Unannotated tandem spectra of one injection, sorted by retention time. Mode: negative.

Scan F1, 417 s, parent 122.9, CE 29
58.8 = 5
77.7 = 3
94.0 = 6
102.0 = 1
103.7 = 9
104.7 = 12
122.9 = 100

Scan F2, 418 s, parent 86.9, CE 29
85.8 = 7
86.7 = 100

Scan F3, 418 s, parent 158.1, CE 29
110.9 = 1
113.0 = 2
116.9 = 1
139.0 = 2
140.9 = 1
158.1 = 100

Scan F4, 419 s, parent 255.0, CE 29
89.0 = 4
137.1 = 5
180.3 = 9
193.1 = 2
195.3 = 3
209.1 = 3
210.5 = 6
211.2 = 7
224.0 = 3
234.2 = 6
236.1 = 5
237.2 = 39
241.9 = 6
245.3 = 11
255.2 = 100

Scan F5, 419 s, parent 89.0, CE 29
88.0 = 7
88.8 = 100

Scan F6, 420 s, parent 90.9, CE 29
88.8 = 2
90.8 = 100

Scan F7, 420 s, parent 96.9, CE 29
52.7 = 4
96.7 = 100

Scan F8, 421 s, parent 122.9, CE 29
77.9 = 2
93.7 = 5
94.9 = 2
103.9 = 3
104.8 = 5
105.7 = 2
122.9 = 100

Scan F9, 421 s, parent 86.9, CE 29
85.0 = 1
86.8 = 100

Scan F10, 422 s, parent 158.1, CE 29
110.9 = 1
112.9 = 2
113.8 = 1
139.0 = 2
158.0 = 100

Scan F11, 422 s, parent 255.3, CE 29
108.5 = 3
193.4 = 9
197.1 = 3
210.3 = 10
211.5 = 8
212.9 = 5
225.2 = 2
227.3 = 4
232.9 = 3
234.4 = 5
235.6 = 7
236.5 = 6
237.2 = 57
238.3 = 11
245.6 = 7
246.5 = 5
249.7 = 4
255.3 = 100

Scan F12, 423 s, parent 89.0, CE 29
70.9 = 1
88.8 = 100

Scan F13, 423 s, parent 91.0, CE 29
59.9 = 1
88.9 = 2
90.8 = 100

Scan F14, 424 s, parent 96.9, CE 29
52.6 = 4
96.6 = 100

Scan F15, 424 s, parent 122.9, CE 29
58.9 = 4
60.0 = 4
61.0 = 1
78.1 = 4
92.9 = 1
93.7 = 4
101.9 = 1
103.8 = 5
104.8 = 6
122.8 = 100

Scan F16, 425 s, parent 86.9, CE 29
85.8 = 7
86.7 = 100

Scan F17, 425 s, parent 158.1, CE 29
112.9 = 2
113.9 = 1
138.8 = 2
158.0 = 100

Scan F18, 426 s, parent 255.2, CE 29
134.0 = 2
149.1 = 1
189.0 = 3
195.1 = 3
198.0 = 2
209.9 = 3
211.1 = 8
212.1 = 4
223.0 = 1
226.1 = 4
229.2 = 2
229.9 = 2
233.4 = 2
234.3 = 1
237.1 = 17
238.1 = 10
239.1 = 2
239.9 = 1
241.0 = 8
242.1 = 4
245.4 = 2
247.1 = 1
252.0 = 1
255.3 = 100

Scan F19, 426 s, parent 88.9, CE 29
71.0 = 1
88.8 = 100

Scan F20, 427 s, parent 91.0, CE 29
70.9 = 1
88.9 = 2
90.9 = 100

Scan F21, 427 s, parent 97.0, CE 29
52.8 = 3
96.7 = 100

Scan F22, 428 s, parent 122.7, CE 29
58.9 = 3
59.8 = 4
77.8 = 5
93.9 = 2
94.9 = 1
102.9 = 2
104.0 = 2
104.8 = 5
122.8 = 100

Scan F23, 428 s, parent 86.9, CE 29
85.9 = 8
86.7 = 100

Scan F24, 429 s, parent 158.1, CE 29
112.9 = 2
139.1 = 2
139.9 = 1
158.1 = 100

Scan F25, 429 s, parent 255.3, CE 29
127.0 = 2
129.1 = 3
168.8 = 2
185.2 = 2
193.1 = 2
193.9 = 2
195.0 = 3
210.2 = 1
211.1 = 5
212.0 = 3
226.9 = 3
234.2 = 6
236.3 = 4
237.2 = 36
237.8 = 6
238.4 = 2
240.8 = 2
241.4 = 2
242.5 = 7
245.3 = 4
246.8 = 8
255.2 = 100

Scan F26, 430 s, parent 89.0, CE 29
88.2 = 9
88.8 = 100

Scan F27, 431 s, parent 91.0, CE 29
89.9 = 19
90.8 = 100

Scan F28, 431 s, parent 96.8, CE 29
52.6 = 5
96.7 = 100

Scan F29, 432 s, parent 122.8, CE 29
58.4 = 5
60.0 = 2
77.8 = 5
78.9 = 2
92.8 = 2
93.9 = 2
96.8 = 5
103.9 = 4
104.8 = 9
105.7 = 4
122.8 = 100

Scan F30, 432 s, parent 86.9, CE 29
86.0 = 10
86.9 = 100

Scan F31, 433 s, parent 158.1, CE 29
96.9 = 1
112.1 = 1
112.9 = 3
138.9 = 2
140.0 = 1
141.0 = 1
158.0 = 100

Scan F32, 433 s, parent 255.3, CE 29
88.8 = 4
143.1 = 3
183.1 = 2
192.4 = 3
194.9 = 3
210.1 = 6
211.0 = 12
215.1 = 2
223.1 = 4
225.3 = 7
233.3 = 11
234.0 = 2
237.1 = 47
238.1 = 6
242.0 = 3
243.0 = 6
255.2 = 100

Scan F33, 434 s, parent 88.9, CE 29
70.9 = 1
88.8 = 100

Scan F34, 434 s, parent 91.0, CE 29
75.0 = 1
88.9 = 1
90.8 = 100

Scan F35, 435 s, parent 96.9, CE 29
52.8 = 3
96.7 = 100

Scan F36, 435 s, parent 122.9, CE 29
58.7 = 5
59.8 = 4
77.6 = 3
79.8 = 3
91.9 = 1
93.7 = 4
95.0 = 2
103.8 = 4
104.9 = 4
108.0 = 1
122.9 = 100

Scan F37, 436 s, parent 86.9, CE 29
85.8 = 8
86.8 = 100

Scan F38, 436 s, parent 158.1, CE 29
110.9 = 1
112.9 = 4
128.9 = 1
139.0 = 3
140.1 = 1
141.0 = 1
158.0 = 100

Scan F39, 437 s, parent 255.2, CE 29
170.9 = 4
191.7 = 4
193.3 = 8
195.1 = 7
211.2 = 6
212.0 = 8
227.2 = 18
232.9 = 7
233.6 = 4
234.3 = 3
237.2 = 64
241.4 = 29
250.0 = 7
255.3 = 100

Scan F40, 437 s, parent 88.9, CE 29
70.9 = 1
75.0 = 1
77.1 = 1
88.8 = 100

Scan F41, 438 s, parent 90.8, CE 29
88.8 = 1
90.7 = 100

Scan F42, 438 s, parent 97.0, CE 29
52.8 = 3
96.6 = 100

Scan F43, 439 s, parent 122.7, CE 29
58.9 = 1
59.7 = 3
94.0 = 3
94.9 = 2
102.9 = 2
104.0 = 4
105.3 = 7
122.8 = 100

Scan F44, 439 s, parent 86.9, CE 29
85.8 = 6
86.8 = 100

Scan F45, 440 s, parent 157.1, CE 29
110.9 = 1
112.8 = 3
138.9 = 3
139.8 = 1
157.0 = 100

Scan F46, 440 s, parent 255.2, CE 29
154.9 = 3
191.9 = 1
193.2 = 3
209.0 = 4
210.0 = 2
211.1 = 13
212.1 = 2
215.1 = 5
217.0 = 8
223.3 = 3
224.8 = 11
227.2 = 5
233.0 = 4
233.9 = 2
236.4 = 19
237.2 = 30
238.1 = 6
239.3 = 4
241.5 = 15
242.3 = 11
242.9 = 7
244.9 = 9
250.7 = 9
255.2 = 100

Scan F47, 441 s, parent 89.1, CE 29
70.9 = 1
88.7 = 100

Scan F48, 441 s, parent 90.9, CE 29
73.0 = 1
90.7 = 100

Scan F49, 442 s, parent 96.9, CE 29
52.7 = 5
96.7 = 100

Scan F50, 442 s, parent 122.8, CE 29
58.8 = 6
59.7 = 4
77.9 = 7
82.0 = 2
93.8 = 4
103.6 = 6
104.8 = 5
122.9 = 100

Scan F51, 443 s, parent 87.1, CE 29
86.7 = 100

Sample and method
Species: Nicotiana tabacum
Preparation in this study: Lyophilized leaf (6 mg) extracted in methanol with recovery standards on a MicroLab STAR system; split for LC and GC. LC-MS on Thermo LTQ in positive and negative ion modes.
Sample: strain: White Burley; material: leaf; method: LC-MS negative ion mode, Thermo LTQ
Data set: M-CMV infected Nicotiana tabacum
